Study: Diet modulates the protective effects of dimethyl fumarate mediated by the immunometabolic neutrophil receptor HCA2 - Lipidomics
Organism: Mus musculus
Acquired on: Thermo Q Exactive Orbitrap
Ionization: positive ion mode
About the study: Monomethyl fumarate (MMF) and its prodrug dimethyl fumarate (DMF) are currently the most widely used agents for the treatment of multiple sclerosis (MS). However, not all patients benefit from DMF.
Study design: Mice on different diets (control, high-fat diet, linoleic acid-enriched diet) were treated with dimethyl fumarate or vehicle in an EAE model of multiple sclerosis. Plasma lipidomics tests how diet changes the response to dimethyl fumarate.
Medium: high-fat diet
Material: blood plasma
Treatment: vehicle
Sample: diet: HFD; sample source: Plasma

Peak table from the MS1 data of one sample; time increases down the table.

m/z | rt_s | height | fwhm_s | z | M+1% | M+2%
1062.562 | 709 | 5.6e5 | 22 | 1 | 63 | -
895.667 | 709 | 5.2e5 | 19 | - | - | -
902.586 | 713 | 7.8e6 | 30 | 1 | 51 | 15
790.611 | 713 | 5.4e6 | 22 | 1 | 45 | -
819.639 | 713 | 1.1e6 | 13 | - | - | -
919.577 | 713 | 6.9e5 | 24 | - | - | -
1628.202 | 713 | 6.4e5 | 15 | 1 | 98 | -
1219.397 | 713 | 5.1e5 | 15 | - | - | -
754.617 | 713 | 4.3e5 | 33 | - | - | -
816.588 | 716 | 4.5e6 | 15 | 1 | 47 | -
613.556 | 716 | 2.4e6 | 15 | 1 | 39 | -
1580.198 | 716 | 1.4e6 | 16 | 1 | 103 | 106
1558.214 | 716 | 1.2e6 | 18 | 1 | 90 | -
1604.197 | 716 | 1.2e6 | 15 | 1 | 92 | 94
970.574 | 716 | 1.1e6 | 30 | 1 | 55 | -
1532.202 | 716 | 8.4e5 | 18 | 1 | 90 | -
829.606 | 716 | 5.6e5 | 11 | 1 | 59 | -
764.618 | 716 | 5.1e5 | 11 | - | - | -
1207.898 | 716 | 4.1e5 | 15 | 2 | 102 | -
1195.394 | 716 | 4.0e5 | 11 | - | - | -
866.540 | 716 | 2.8e5 | 24 | - | - | -
853.568 | 716 | 2.4e5 | 24 | - | - | -
742.574 | 719 | 9.6e6 | 20 | 1 | 45 | -
848.652 | 719 | 1.9e6 | 20 | 1 | 59 | -
1554.185 | 719 | 1.0e6 | 18 | 1 | 84 | -
892.556 | 719 | 6.4e5 | 26 | - | - | -
1207.396 | 719 | 5.7e5 | 15 | 1 | 72 | -
1038.561 | 719 | 5.5e5 | 24 | - | - | -
944.556 | 719 | 5.2e5 | 27 | - | - | -
901.577 | 719 | 5.2e5 | 24 | - | - | -
884.574 | 719 | 4.9e5 | 15 | - | - | -
1514.187 | 719 | 4.7e5 | 14 | - | - | -
1106.548 | 719 | 4.5e5 | 14 | - | - | -
1635.219 | 719 | 4.5e5 | 12 | 1 | 152 | -
664.565 | 719 | 4.1e5 | 12 | - | - | -
811.568 | 719 | 3.8e5 | 12 | - | - | -
1528.166 | 719 | 3.5e5 | 16 | - | - | -
864.647 | 721 | 5.1e6 | 19 | 1 | 50 | 19
872.653 | 721 | 1.2e6 | 16 | 1 | 50 | -
771.639 | 721 | 9.5e5 | 16 | - | - | -
1592.195 | 721 | 6.8e5 | 10 | 1 | 93 | -
886.628 | 721 | 6.5e5 | 36 | 1 | 55 | -
1632.196 | 721 | 5.6e5 | 10 | - | - | -
1570.212 | 721 | 4.7e5 | 14 | 1 | 101 | -
870.633 | 721 | 4.6e5 | 12 | - | - | -
636.640 | 721 | 4.1e5 | 10 | - | - | -
1000.736 | 721 | 3.8e5 | 40 | 1 | 69 | -
1490.873 | 721 | 3.1e5 | 13 | - | - | -
256.300 | 721 | 3.0e5 | 56 | - | - | -
802.098 | 721 | 2.9e5 | 13 | - | - | -
1492.203 | 721 | 2.8e5 | 10 | - | - | -
1566.180 | 721 | 2.1e5 | 13 | - | - | -
828.552 | 721 | 2.0e5 | 21 | - | - | -
961.551 | 721 | 1.9e5 | 10 | - | - | -
914.586 | 724 | 3.4e6 | 18 | 1 | 52 | 24
754.575 | 724 | 1.3e6 | 13 | 1 | 46 | -
780.552 | 724 | 1.1e6 | 87 | - | - | -
1468.889 | 724 | 5.5e5 | 13 | 1 | 105 | 48
982.574 | 724 | 5.4e5 | 21 | 1 | 55 | -
862.572 | 724 | 5.4e5 | 10 | 1 | 60 | -
804.551 | 724 | 5.3e5 | 76 | 1 | 64 | -
808.618 | 724 | 3.9e5 | 18 | - | - | -
972.546 | 724 | 3.8e5 | 18 | - | - | -
1050.563 | 724 | 3.1e5 | 12 | 1 | 59 | -
1040.532 | 724 | 2.8e5 | 18 | - | - | -
861.684 | 727 | 1.2e6 | 16 | 1 | 59 | 17
904.557 | 727 | 6.5e5 | 21 | 1 | 58 | -
883.668 | 727 | 4.9e5 | 18 | 1 | 55 | -
931.578 | 727 | 4.0e5 | 15 | 1 | 53 | -
709.516 | 727 | 3.3e5 | 21 | - | - | -
1118.551 | 727 | 2.7e5 | 10 | - | - | -
563.465 | 727 | 2.7e5 | 12 | - | - | -
1039.567 | 727 | 2.7e5 | 21 | - | - | -
838.582 | 727 | 2.6e5 | 16 | - | - | -
1080.533 | 727 | 2.5e5 | 16 | - | - | -
676.527 | 727 | 2.2e5 | 34 | - | - | -
894.635 | 727 | 1.6e5 | 12 | - | - | -
794.571 | 729 | 3.6e6 | 13 | 1 | 54 | -
838.537 | 729 | 5.2e5 | 9 | 1 | 41 | -
827.665 | 729 | 4.7e5 | 12 | 1 | 52 | -
1385.096 | 729 | 2.8e5 | 13 | 1 | 81 | -
804.591 | 729 | 2.4e5 | 16 | - | - | -
848.542 | 729 | 2.3e5 | 32 | - | - | -
655.470 | 729 | 1.8e5 | 9 | - | - | -
691.528 | 732 | 3.2e6 | 13 | 1 | 46 | 12
639.497 | 732 | 2.4e6 | 16 | 1 | 44 | 10
702.545 | 732 | 1.5e6 | 13 | 1 | 41 | -
686.573 | 732 | 1.2e6 | 13 | 1 | 48 | -
770.570 | 732 | 9.5e5 | 11 | 1 | 50 | -
653.551 | 732 | 8.9e5 | 13 | 1 | 53 | -
669.546 | 732 | 8.1e5 | 9 | 1 | 47 | -
634.541 | 732 | 7.9e5 | 13 | - | - | -
816.552 | 732 | 6.4e5 | 13 | - | - | -
846.633 | 732 | 4.3e5 | 14 | 1 | 56 | -
724.527 | 732 | 4.0e5 | 9 | - | - | -
617.515 | 732 | 3.9e5 | 13 | 1 | 36 | -
746.515 | 732 | 3.6e5 | 9 | 1 | 43 | -
651.536 | 732 | 2.8e5 | 9 | - | - | -
599.504 | 732 | 2.5e5 | 13 | - | - | -
631.566 | 732 | 2.1e5 | 16 | - | - | -
